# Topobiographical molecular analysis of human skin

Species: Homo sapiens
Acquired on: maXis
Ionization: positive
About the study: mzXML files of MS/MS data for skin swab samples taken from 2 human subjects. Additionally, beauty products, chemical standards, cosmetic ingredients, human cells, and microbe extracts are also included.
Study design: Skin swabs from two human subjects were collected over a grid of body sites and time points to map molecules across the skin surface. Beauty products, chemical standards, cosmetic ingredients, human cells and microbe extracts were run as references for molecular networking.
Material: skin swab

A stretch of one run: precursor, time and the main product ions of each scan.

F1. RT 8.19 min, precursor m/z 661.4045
{"mz": [541.405, 239.089, 337.106, 467.371, 542.424, 265.102, 365.142, 211.128, 189.161, 412.288], "intensity": [100, 57, 54, 44, 41, 39, 39, 37, 36, 36]}

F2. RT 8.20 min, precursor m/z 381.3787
{"mz": [199.151, 145.099, 159.116, 109.102, 147.120, 187.147, 105.070, 111.115, 160.117, 115.052], "intensity": [100, 95, 94, 85, 80, 78, 70, 46, 45, 44]}

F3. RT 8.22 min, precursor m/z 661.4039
{"mz": [541.404, 542.410, 582.487, 581.391, 583.498, 193.040, 309.126, 659.467, 142.939, 659.577], "intensity": [100, 59, 25, 25, 24, 22, 18, 16, 15, 15]}

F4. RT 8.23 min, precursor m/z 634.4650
{"mz": [554.460, 537.433, 559.411, 555.467, 538.444, 632.443, 199.129, 629.457, 630.458, 632.561], "intensity": [100, 43, 36, 30, 19, 12, 9, 8, 8, 8]}

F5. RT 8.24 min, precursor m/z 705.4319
{"mz": [365.135, 585.435, 586.439, 366.136, 541.405, 604.454, 603.444, 606.455, 626.516, 331.176], "intensity": [100, 58, 26, 16, 13, 13, 12, 9, 9, 9]}

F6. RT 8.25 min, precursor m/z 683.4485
{"mz": [603.445, 604.448, 366.141, 605.453, 337.105, 365.136, 600.490, 338.105, 601.497, 175.134], "intensity": [100, 47, 13, 13, 10, 9, 7, 6, 6, 5]}

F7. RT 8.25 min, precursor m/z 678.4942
{"mz": [365.135, 598.486, 337.105, 599.492, 366.140, 338.105, 581.458, 603.443, 367.156, 371.228], "intensity": [100, 80, 46, 37, 24, 19, 16, 12, 11, 10]}

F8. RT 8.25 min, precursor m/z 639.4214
{"mz": [559.417, 560.419, 561.419, 637.474, 628.950, 177.108, 637.404, 406.250, 325.225, 553.945], "intensity": [100, 21, 15, 8, 7, 7, 7, 6, 6, 6]}

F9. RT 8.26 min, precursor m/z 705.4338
{"mz": [365.135, 585.435, 366.138, 625.495, 586.439, 605.450, 587.447, 604.455, 283.112, 195.058], "intensity": [100, 33, 29, 13, 10, 9, 8, 6, 6, 5]}

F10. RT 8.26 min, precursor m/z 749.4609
{"mz": [629.461, 231.199, 630.462, 648.472, 173.155, 650.470, 337.107, 647.451, 338.317, 353.168], "intensity": [100, 26, 26, 25, 19, 18, 14, 13, 12, 12]}

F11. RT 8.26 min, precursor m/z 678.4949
{"mz": [365.135, 337.103, 598.486, 366.136, 338.105, 599.484, 600.486, 581.456, 603.444, 675.459], "intensity": [100, 51, 29, 28, 14, 12, 7, 5, 5, 4]}

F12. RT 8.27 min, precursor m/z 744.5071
{"mz": [647.470, 648.478, 629.458, 243.176, 649.482, 744.504, 333.201, 214.149, 269.729, 270.710], "intensity": [100, 62, 29, 14, 12, 10, 8, 7, 7, 7]}
